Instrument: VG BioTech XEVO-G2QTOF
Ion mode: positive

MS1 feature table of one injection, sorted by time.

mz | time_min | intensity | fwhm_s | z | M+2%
428.206 | 4.93 | 1.3e2 | 2 | - | -
739.429 | 4.93 | 3.6e2 | 5 | - | -
309.203 | 4.93 | 2.0e2 | 4 | - | -
439.201 | 4.93 | 2.0e2 | 4 | - | -
501.210 | 4.93 | 1.7e2 | 2 | - | -
650.175 | 4.93 | 1.3e2 | 4 | - | -
650.196 | 4.94 | 2.1e2 | 4 | - | -
618.243 | 4.94 | 1.6e2 | 2 | - | -
610.180 | 4.94 | 1.5e2 | 5 | - | -
1033.527 | 4.94 | 1.5e2 | 4 | 1 | -
434.367 | 4.94 | 1.2e2 | 2 | - | -
213.149 | 4.94 | 2.1e2 | 3 | - | -
498.250 | 4.94 | 2.0e2 | 3 | - | -
295.105 | 4.95 | 1.6e2 | 2 | - | -
325.111 | 4.95 | 1.6e2 | 6 | - | -
740.412 | 4.95 | 1.7e2 | 3 | - | -
181.123 | 4.95 | 1.3e2 | 9 | - | -
1198.558 | 4.96 | 2.2e2 | 2 | - | -
1199.578 | 4.96 | 2.1e2 | 2 | - | -
171.152 | 4.96 | 1.7e2 | 6 | - | -
155.109 | 4.96 | 1.4e2 | 2 | - | -
139.109 | 4.96 | 1.3e2 | 1 | - | -
626.255 | 4.96 | 2.4e2 | 3 | - | -
622.247 | 4.96 | 1.8e2 | 3 | - | -
581.212 | 4.96 | 1.3e2 | 6 | - | -
211.133 | 4.96 | 1.2e2 | 3 | - | -
147.930 | 4.97 | 1.9e2 | 3 | - | -
1037.535 | 4.97 | 1.8e2 | 4 | - | -
834.302 | 4.97 | 1.2e2 | 3 | - | -
153.134 | 4.97 | 1.2e2 | 4 | - | -
186.956 | 4.99 | 4.0e2 | 13 | - | -
139.989 | 4.99 | 1.6e2 | 3 | - | -
581.414 | 4.99 | 1.4e2 | 3 | - | -
595.391 | 4.99 | 1.4e2 | 3 | - | -
169.119 | 5.00 | 1.5e2 | 4 | - | -
578.383 | 5.00 | 2.6e2 | 6 | - | -
184.985 | 5.00 | 1.6e2 | 8 | - | -
141.956 | 5.00 | 1.2e2 | 4 | - | -
188.956 | 5.00 | 1.2e2 | 4 | - | -
113.960 | 5.01 | 1.8e2 | 4 | - | -
